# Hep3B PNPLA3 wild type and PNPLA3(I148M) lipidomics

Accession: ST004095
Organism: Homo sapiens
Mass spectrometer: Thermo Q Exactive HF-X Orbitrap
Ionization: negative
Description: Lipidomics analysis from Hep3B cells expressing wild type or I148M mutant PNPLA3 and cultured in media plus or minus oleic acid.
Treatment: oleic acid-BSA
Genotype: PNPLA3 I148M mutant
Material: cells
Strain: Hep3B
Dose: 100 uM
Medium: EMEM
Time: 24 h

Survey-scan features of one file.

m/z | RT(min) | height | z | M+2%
1030.5527 | 14.67 | 1.1e5 | 1 | -
1098.5403 | 14.67 | 6.0e4 | - | -
1104.5574 | 14.67 | 6.0e4 | - | -
1130.5720 | 14.67 | 3.7e4 | - | -
892.6077 | 14.68 | 3.8e4 | - | -
599.5291 | 14.68 | 3.6e4 | - | -
626.5476 | 14.70 | 5.2e4 | - | -
868.6070 | 14.70 | 5.1e4 | 1 | -
852.6578 | 14.70 | 4.5e4 | 1 | -
907.5497 | 14.70 | 3.9e4 | - | -
959.6030 | 14.70 | 3.6e4 | - | -
862.5588 | 14.71 | 2.3e5 | 1 | -
1164.7619 | 14.71 | 1.8e5 | 1 | 36
826.6396 | 14.71 | 1.2e5 | 1 | -
898.6356 | 14.71 | 1.1e5 | - | -
769.6227 | 14.71 | 9.4e4 | - | -
857.6144 | 14.71 | 5.8e4 | - | -
650.5734 | 14.71 | 4.6e4 | - | -
1322.3295 | 14.71 | 4.2e4 | 1 | -
658.4779 | 14.71 | 3.9e4 | - | -
776.6016 | 14.71 | 3.7e4 | - | -
736.5731 | 14.73 | 9.8e4 | 1 | -
930.5463 | 14.73 | 7.0e4 | 1 | -
668.5844 | 14.73 | 5.6e4 | 1 | -
932.5604 | 14.73 | 5.2e4 | - | -
965.6200 | 14.73 | 5.1e4 | - | -
718.5626 | 14.73 | 3.9e4 | - | -
625.5607 | 14.74 | 6.4e4 | - | -
1099.5440 | 14.74 | 3.5e4 | - | -
1423.8283 | 14.76 | 1.8e5 | 1 | 41
1397.8514 | 14.76 | 7.6e4 | 1 | -
1309.8359 | 14.76 | 7.4e4 | 1 | 52
1407.8703 | 14.76 | 3.8e4 | - | -
1032.7212 | 14.77 | 1.4e5 | 1 | 21
883.6268 | 14.77 | 7.8e4 | - | -
500.4385 | 14.77 | 3.5e4 | - | -
624.5574 | 14.79 | 1.3e5 | - | -
692.5453 | 14.79 | 1.1e5 | 1 | -
884.6389 | 14.80 | 2.9e5 | 1 | -
612.5585 | 14.80 | 7.0e4 | 1 | -
732.5544 | 14.82 | 1.5e5 | 1 | 18
882.6237 | 14.82 | 1.4e5 | - | -
666.5102 | 14.83 | 7.3e4 | - | -
680.5453 | 14.83 | 5.9e4 | 1 | -
275.0764 | 14.83 | 3.8e4 | - | -
314.1122 | 14.83 | 3.6e4 | - | -
212.9645 | 14.86 | 3.7e4 | - | -
1162.7390 | 14.86 | 3.6e4 | - | -
673.4817 | 14.88 | 9.7e4 | - | -
300.0965 | 14.89 | 1.1e5 | 1 | -
1044.8568 | 14.89 | 4.2e4 | - | -
777.6346 | 14.91 | 1.6e5 | - | -
1219.8036 | 14.91 | 1.6e5 | 1 | 28
778.5756 | 14.91 | 1.4e5 | 1 | -
769.5715 | 14.91 | 1.2e5 | - | -
829.6021 | 14.91 | 6.2e4 | - | -
1173.8003 | 14.91 | 5.7e4 | 1 | -
218.8776 | 14.91 | 4.6e4 | - | -
595.3252 | 14.91 | 4.3e4 | - | -
1076.8878 | 14.91 | 3.8e4 | - | -
713.5377 | 14.91 | 3.7e4 | - | -
407.1685 | 14.92 | 1.0e5 | 1 | -
219.8783 | 14.92 | 8.4e4 | - | -
876.6895 | 14.92 | 7.8e4 | - | -
1308.7352 | 14.92 | 7.4e4 | 1 | 59
1330.7215 | 14.92 | 4.9e4 | 1 | -
685.5060 | 14.92 | 4.7e4 | 1 | -
841.6250 | 14.92 | 4.2e4 | - | -
1398.7074 | 14.92 | 4.1e4 | - | -
1095.8538 | 14.94 | 2.3e5 | 1 | 30
1168.7502 | 14.94 | 1.9e5 | 1 | 49
222.8779 | 14.94 | 1.3e5 | - | -
1195.7696 | 14.94 | 1.1e5 | 1 | 25
676.5888 | 14.94 | 1.1e5 | 1 | -
220.8771 | 14.94 | 1.0e5 | - | -
811.5822 | 14.94 | 1.0e5 | - | -
216.8792 | 14.94 | 8.3e4 | - | -
1262.7374 | 14.94 | 7.6e4 | 1 | 48
1236.7360 | 14.94 | 4.5e4 | - | -
1376.7206 | 14.94 | 4.2e4 | 1 | -
839.6163 | 14.94 | 4.1e4 | - | -
866.5895 | 14.94 | 3.9e4 | 1 | -
1967.3876 | 14.94 | 3.5e4 | - | -
1314.7522 | 14.95 | 2.2e5 | 1 | 32
778.6363 | 14.95 | 1.2e5 | - | -
649.5139 | 14.95 | 1.2e5 | 1 | -
1382.7411 | 14.95 | 8.6e4 | 1 | 36
221.8786 | 14.95 | 6.7e4 | - | -
224.8799 | 14.95 | 5.7e4 | - | -
230.9313 | 14.95 | 5.3e4 | - | -
214.4904 | 14.95 | 5.2e4 | - | -
629.4433 | 14.95 | 4.9e4 | 1 | -
743.6353 | 14.95 | 4.1e4 | - | -
821.6113 | 14.95 | 3.6e4 | - | -
875.6866 | 14.97 | 1.1e5 | - | -
859.5874 | 14.97 | 1.0e5 | - | -
805.6436 | 14.98 | 1.7e5 | 1 | 16
1006.7053 | 14.98 | 7.0e4 | 1 | -
752.5602 | 14.98 | 3.8e4 | - | -
774.5881 | 15.00 | 4.2e4 | 1 | -
202.9392 | 15.00 | 4.0e4 | - | -
840.6580 | 15.01 | 9.9e4 | 1 | -
782.5707 | 15.01 | 6.3e4 | 1 | -
804.6304 | 15.01 | 5.6e4 | - | -
872.6842 | 15.03 | 1.2e5 | 1 | -
853.5661 | 15.03 | 3.8e4 | - | -
900.5340 | 15.03 | 3.6e4 | - | -
1482.9046 | 15.05 | 1.0e5 | 1 | 48
699.4973 | 15.05 | 6.5e4 | - | -
866.6295 | 15.05 | 6.3e4 | 1 | -
1381.8574 | 15.06 | 3.1e5 | 1 | 53
911.6486 | 15.06 | 1.6e5 | 1 | -
1161.7356 | 15.06 | 7.1e4 | 1 | -
860.5895 | 15.06 | 5.9e4 | - | -
979.6347 | 15.06 | 5.5e4 | - | -
1449.8444 | 15.08 | 6.1e4 | 1 | 59
870.5640 | 15.09 | 6.8e4 | 1 | 79
783.6387 | 15.11 | 6.5e4 | 1 | -
751.5160 | 15.11 | 5.7e4 | 1 | -
248.9726 | 15.12 | 2.4e5 | - | -
1194.7751 | 15.12 | 1.7e5 | 1 | -
650.5733 | 15.12 | 6.1e4 | - | -
1193.7905 | 15.12 | 4.8e4 | - | -
1106.7554 | 15.14 | 2.4e5 | - | -
692.5841 | 15.14 | 7.5e4 | 1 | -
1282.7186 | 15.14 | 4.7e4 | - | -
1272.7724 | 15.14 | 3.8e4 | 1 | -
1142.7339 | 15.15 | 1.2e5 | 1 | 46
1169.7529 | 15.15 | 6.1e4 | 1 | -
584.5329 | 15.15 | 4.4e4 | - | -
283.1916 | 15.15 | 4.2e4 | - | -
1210.7221 | 15.15 | 3.6e4 | - | -
739.5551 | 15.15 | 3.6e4 | - | -
1204.7937 | 15.17 | 1.8e5 | 1 | 30
1288.7365 | 15.17 | 1.7e5 | 1 | 33
283.2645 | 15.17 | 6.9e4 | - | -
1356.7252 | 15.17 | 5.9e4 | 1 | -
1236.7206 | 15.17 | 5.4e4 | 1 | -
229.9055 | 15.17 | 4.3e4 | - | -
243.1600 | 15.17 | 4.2e4 | - | -
683.5282 | 15.18 | 2.1e5 | 1 | -
1107.7592 | 15.18 | 1.6e5 | 1 | -
473.2826 | 15.18 | 1.4e5 | 1 | -
203.0597 | 15.18 | 9.3e4 | - | -
395.3893 | 15.18 | 7.9e4 | - | -
852.5748 | 15.18 | 6.8e4 | - | -
332.9219 | 15.18 | 6.3e4 | - | -
761.6062 | 15.18 | 5.5e4 | - | -
255.2328 | 15.18 | 5.2e4 | - | -
629.4920 | 15.18 | 4.6e4 | - | -
525.4897 | 15.18 | 4.6e4 | - | -
311.2228 | 15.18 | 4.4e4 | - | -
471.4040 | 15.18 | 4.3e4 | - | -
326.1876 | 15.18 | 3.9e4 | - | -
430.9292 | 15.18 | 3.9e4 | - | -
257.1759 | 15.18 | 3.7e4 | - | -
285.9086 | 15.18 | 3.6e4 | - | -
754.5761 | 15.20 | 1.3e5 | 1 | -
368.9615 | 15.20 | 1.3e5 | - | -
1260.0575 | 15.20 | 1.2e5 | 1 | -
221.1544 | 15.20 | 9.1e4 | - | -
248.9481 | 15.20 | 7.8e4 | - | -
297.2433 | 15.20 | 7.0e4 | - | -
582.8806 | 15.20 | 6.9e4 | - | -
757.6468 | 15.20 | 6.0e4 | - | -
513.4514 | 15.20 | 6.0e4 | 1 | -
313.2385 | 15.20 | 5.9e4 | - | -
482.8767 | 15.20 | 5.7e4 | - | -
527.3380 | 15.20 | 5.5e4 | - | -
285.2071 | 15.20 | 5.3e4 | - | -
210.8836 | 15.20 | 5.2e4 | - | -
215.1285 | 15.20 | 4.8e4 | - | -
462.3227 | 15.20 | 4.8e4 | - | -
541.4830 | 15.20 | 4.8e4 | - | -
383.3532 | 15.20 | 4.6e4 | - | -
257.2120 | 15.20 | 4.2e4 | - | -
243.1963 | 15.20 | 4.1e4 | - | -
507.4785 | 15.20 | 4.0e4 | - | -
618.8518 | 15.20 | 3.9e4 | - | -
715.5518 | 15.20 | 3.8e4 | - | -
207.9308 | 15.20 | 3.7e4 | - | -
265.1479 | 15.20 | 3.7e4 | - | -
313.2748 | 15.20 | 3.5e4 | - | -
481.3323 | 15.21 | 2.7e5 | 1 | -
509.4938 | 15.21 | 2.5e5 | 1 | -
709.6468 | 15.21 | 2.3e5 | - | -
311.1687 | 15.21 | 2.2e5 | - | -
439.4156 | 15.21 | 2.2e5 | 1 | -
226.9656 | 15.21 | 1.9e5 | 1 | 17
304.9139 | 15.21 | 1.8e5 | - | -
527.4670 | 15.21 | 1.8e5 | 1 | -
425.4001 | 15.21 | 1.8e5 | 1 | -
682.5277 | 15.21 | 1.5e5 | - | -
362.9413 | 15.21 | 1.3e5 | - | -
708.5478 | 15.21 | 1.3e5 | - | -
397.3686 | 15.21 | 1.1e5 | 1 | -
411.3843 | 15.21 | 8.8e4 | - | -
583.5308 | 15.21 | 8.8e4 | - | -
288.9366 | 15.21 | 8.1e4 | - | -
214.4868 | 15.21 | 7.8e4 | - | -
538.5285 | 15.21 | 7.8e4 | - | -
440.8885 | 15.21 | 7.5e4 | - | -
336.9417 | 15.21 | 6.9e4 | - | -
267.0100 | 15.21 | 6.8e4 | - | -
733.5243 | 15.21 | 5.4e4 | - | -
472.9176 | 15.21 | 5.0e4 | - | -
247.8195 | 15.21 | 4.9e4 | - | -
466.8995 | 15.21 | 4.5e4 | - | -
567.5363 | 15.21 | 4.4e4 | - | -
593.5879 | 15.21 | 4.3e4 | - | -
212.8814 | 15.21 | 3.8e4 | - | -
286.0269 | 15.21 | 3.7e4 | - | -
857.6108 | 15.21 | 3.7e4 | - | -
243.9467 | 15.21 | 3.6e4 | - | -
232.9863 | 15.23 | 3.2e5 | - | -
228.9055 | 15.23 | 3.1e5 | - | -
1286.0740 | 15.23 | 2.9e5 | 1 | 41
655.5079 | 15.23 | 2.7e5 | 1 | 35
264.9343 | 15.23 | 2.1e5 | - | -
446.9058 | 15.23 | 2.1e5 | - | -
452.9227 | 15.23 | 1.9e5 | - | -
537.5254 | 15.23 | 1.3e5 | - | -
743.5958 | 15.23 | 1.3e5 | 1 | -
236.1053 | 15.23 | 1.2e5 | - | -
1314.0653 | 15.23 | 1.2e5 | 1 | 24
1029.8726 | 15.23 | 1.2e5 | - | -
555.4986 | 15.23 | 1.2e5 | 1 | -
277.1445 | 15.23 | 1.1e5 | - | -
551.5411 | 15.23 | 9.4e4 | 1 | -
404.9291 | 15.23 | 8.8e4 | - | -
300.9745 | 15.23 | 8.4e4 | - | -
239.0922 | 15.23 | 7.1e4 | - | -
493.4629 | 15.23 | 7.0e4 | - | -
394.8920 | 15.23 | 6.9e4 | - | -
299.2592 | 15.23 | 6.9e4 | - | -
204.9701 | 15.23 | 6.8e4 | - | -
372.9014 | 15.23 | 6.5e4 | - | -
485.4198 | 15.23 | 6.5e4 | - | -
797.4123 | 15.23 | 6.4e4 | - | -
400.9091 | 15.23 | 6.4e4 | - | -
1007.8982 | 15.23 | 6.1e4 | 1 | -
508.8759 | 15.23 | 5.9e4 | - | -
588.8977 | 15.23 | 5.9e4 | - | -
1340.0657 | 15.23 | 5.8e4 | - | -
348.9540 | 15.23 | 5.8e4 | - | -
550.8641 | 15.23 | 5.7e4 | - | -
468.8967 | 15.23 | 5.7e4 | - | -
269.2123 | 15.23 | 5.3e4 | - | -
530.8672 | 15.23 | 5.0e4 | - | -
250.1088 | 15.23 | 4.9e4 | - | -
334.9974 | 15.23 | 4.8e4 | - | -
457.3884 | 15.23 | 4.8e4 | - | -
795.4123 | 15.23 | 4.7e4 | - | -
479.4470 | 15.23 | 4.5e4 | - | -
281.2488 | 15.23 | 4.2e4 | - | -
396.8909 | 15.23 | 4.2e4 | - | -
402.9847 | 15.23 | 4.0e4 | - | -
521.4939 | 15.23 | 4.0e4 | - | -
462.8799 | 15.23 | 4.0e4 | - | -
465.4313 | 15.23 | 3.8e4 | - | -
701.5843 | 15.24 | 2.2e5 | 1 | -
702.5449 | 15.24 | 2.0e5 | 1 | -
520.9100 | 15.24 | 1.9e5 | - | -
523.5096 | 15.24 | 1.8e5 | 1 | -
514.8930 | 15.24 | 1.7e5 | - | -
294.9523 | 15.24 | 1.4e5 | - | -
565.5565 | 15.24 | 9.2e4 | 1 | -
1395.8720 | 15.24 | 9.1e4 | 1 | -
582.5302 | 15.24 | 8.7e4 | - | -
765.5699 | 15.24 | 8.4e4 | 1 | -
409.3110 | 15.24 | 8.1e4 | - | -
906.6350 | 15.24 | 6.9e4 | - | -
773.6416 | 15.24 | 6.4e4 | - | -
579.5721 | 15.24 | 6.2e4 | - | -
306.9190 | 15.24 | 6.1e4 | - | -
271.2280 | 15.24 | 6.0e4 | - | -
727.5997 | 15.24 | 5.7e4 | 1 | -
488.8937 | 15.24 | 4.9e4 | - | -
650.8682 | 15.24 | 4.6e4 | - | -
576.8636 | 15.24 | 4.4e4 | - | -
309.1710 | 15.24 | 4.2e4 | - | -
498.1534 | 15.24 | 4.2e4 | - | -
1084.7109 | 15.24 | 4.0e4 | - | -
814.6419 | 15.24 | 3.9e4 | 1 | -
758.6507 | 15.24 | 3.9e4 | - | -
333.9381 | 15.24 | 3.7e4 | - | -
536.8846 | 15.24 | 3.7e4 | - | -
436.9487 | 15.24 | 3.6e4 | - | -
1016.7260 | 15.26 | 2.6e5 | 1 | 19
499.4356 | 15.26 | 1.8e5 | 1 | -
848.6222 | 15.26 | 1.1e5 | 1 | -
864.5744 | 15.26 | 8.9e4 | 1 | -
556.8810 | 15.26 | 4.3e4 | - | -
894.5461 | 15.26 | 3.7e4 | - | -
274.9768 | 15.27 | 4.3e4 | - | -
239.1288 | 15.27 | 3.8e4 | - | -
329.0326 | 15.29 | 2.1e5 | - | -
596.5625 | 15.29 | 1.7e5 | 1 | -
826.5590 | 15.29 | 1.1e5 | 1 | -
1208.7897 | 15.29 | 6.3e4 | 1 | -
777.5334 | 15.29 | 5.9e4 | - | -
1357.8566 | 15.29 | 3.9e4 | 1 | -
890.5878 | 15.30 | 8.9e4 | 1 | -
249.0357 | 15.30 | 3.5e4 | - | -
869.6790 | 15.32 | 8.6e4 | - | -
796.5484 | 15.32 | 7.1e4 | - | -
1188.7544 | 15.32 | 7.1e4 | 1 | -
664.5500 | 15.32 | 6.6e4 | - | -
700.6109 | 15.32 | 4.0e4 | - | -
870.6709 | 15.33 | 1.6e5 | 1 | 15
1032.7209 | 15.33 | 1.4e5 | 1 | 28
762.6012 | 15.37 | 2.3e5 | - | -
1187.7510 | 15.37 | 8.5e4 | - | -
861.5923 | 15.37 | 4.7e4 | - | -
872.6388 | 15.38 | 1.1e5 | 1 | -
1466.9106 | 15.40 | 1.9e5 | 1 | 41
844.5977 | 15.40 | 9.1e4 | 1 | -
275.0763 | 15.40 | 3.9e4 | - | -
914.6104 | 15.40 | 3.5e4 | 1 | -
860.5901 | 15.41 | 9.6e4 | - | -
820.6072 | 15.41 | 6.5e4 | 1 | -
1044.8572 | 15.41 | 5.2e4 | 1 | 32
840.6203 | 15.41 | 3.8e4 | - | -
430.0691 | 15.42 | 4.7e4 | - | -
936.6707 | 15.42 | 3.6e4 | - | -
910.6545 | 15.44 | 1.2e5 | - | -
244.9006 | 15.44 | 4.4e4 | - | -
846.5639 | 15.46 | 1.3e5 | 1 | 25
914.5509 | 15.46 | 6.1e4 | 1 | -
221.8785 | 15.46 | 5.7e4 | - | -
1246.7647 | 15.47 | 1.2e5 | 1 | 52
1132.7721 | 15.47 | 5.7e4 | 1 | -
202.9391 | 15.47 | 4.8e4 | - | -
1255.7717 | 15.47 | 4.7e4 | 1 | -
944.7047 | 15.47 | 3.6e4 | - | -
1017.8371 | 15.47 | 3.6e4 | - | -
808.5867 | 15.49 | 1.9e5 | 1 | 27
990.7103 | 15.49 | 1.7e5 | 1 | 25
681.5797 | 15.49 | 1.5e5 | 1 | -
654.5601 | 15.49 | 1.3e5 | - | -
618.5832 | 15.49 | 7.2e4 | 1 | -
790.5979 | 15.49 | 4.5e4 | - | -
1263.8295 | 15.50 | 1.4e5 | 1 | 30
1437.8444 | 15.50 | 7.1e4 | 1 | 50
238.9319 | 15.50 | 5.0e4 | - | -
242.9945 | 15.50 | 4.2e4 | - | -
695.5939 | 15.50 | 4.0e4 | - | -
840.6587 | 15.50 | 3.6e4 | - | -
746.5918 | 15.52 | 3.3e5 | 1 | 15
678.6043 | 15.52 | 3.1e5 | 1 | 12
690.5659 | 15.54 | 3.2e5 | 1 | 9
890.6389 | 15.54 | 1.7e5 | 1 | -
1182.7749 | 15.54 | 8.4e4 | 1 | 38
359.0709 | 15.54 | 4.7e4 | - | -
622.5782 | 15.55 | 3.3e5 | 1 | 9
224.8799 | 15.55 | 6.2e4 | - | -
655.5635 | 15.57 | 1.5e5 | 1 | -
736.5861 | 15.57 | 7.3e4 | - | -
752.5510 | 15.57 | 6.6e4 | 1 | -
1401.8836 | 15.57 | 5.3e4 | 1 | 42
212.9105 | 15.58 | 1.9e5 | - | -
628.5444 | 15.58 | 1.3e5 | 1 | 36
592.5676 | 15.58 | 6.5e4 | 1 | -
271.0160 | 15.60 | 2.2e5 | - | -
1425.8833 | 15.60 | 1.0e5 | 1 | -
839.6186 | 15.60 | 5.2e4 | - | -
314.1122 | 15.60 | 4.6e4 | - | -
748.6157 | 15.60 | 3.7e4 | - | -
234.9291 | 15.62 | 6.3e4 | - | -
845.6698 | 15.63 | 1.7e5 | 1 | -
866.6285 | 15.63 | 1.1e5 | 1 | -
872.6168 | 15.65 | 2.2e5 | 1 | -
1052.6935 | 15.65 | 8.9e4 | - | -
827.6002 | 15.65 | 8.2e4 | - | -
1260.7808 | 15.65 | 5.2e4 | - | -
1206.8089 | 15.65 | 4.1e4 | 1 | -
1154.7780 | 15.66 | 2.2e5 | 1 | 30
1016.7256 | 15.66 | 2.1e5 | 1 | -
776.6411 | 15.67 | 6.3e4 | - | -
892.6436 | 15.69 | 2.3e5 | 1 | -
808.6677 | 15.69 | 1.7e5 | 1 | -
810.6013 | 15.69 | 1.0e5 | - | -
1197.6112 | 15.69 | 7.7e4 | - | -
871.6634 | 15.69 | 7.3e4 | - | -
271.2279 | 15.69 | 6.0e4 | - | -
650.5175 | 15.69 | 6.0e4 | - | -
1259.5830 | 15.69 | 4.8e4 | - | -
1061.6375 | 15.71 | 2.9e5 | - | -
764.6030 | 15.71 | 2.7e5 | 1 | -
652.5894 | 15.71 | 2.4e5 | 1 | -
792.6137 | 15.71 | 2.0e5 | - | -
696.6149 | 15.71 | 1.8e5 | 1 | -
703.5905 | 15.71 | 7.1e4 | - | -
754.5771 | 15.71 | 6.8e4 | - | -
681.6146 | 15.71 | 6.8e4 | - | -
916.6371 | 15.71 | 6.7e4 | - | -
214.4246 | 15.71 | 6.1e4 | - | -
674.4848 | 15.71 | 5.3e4 | - | -
243.1600 | 15.71 | 4.8e4 | - | -
720.5765 | 15.72 | 2.3e5 | - | -
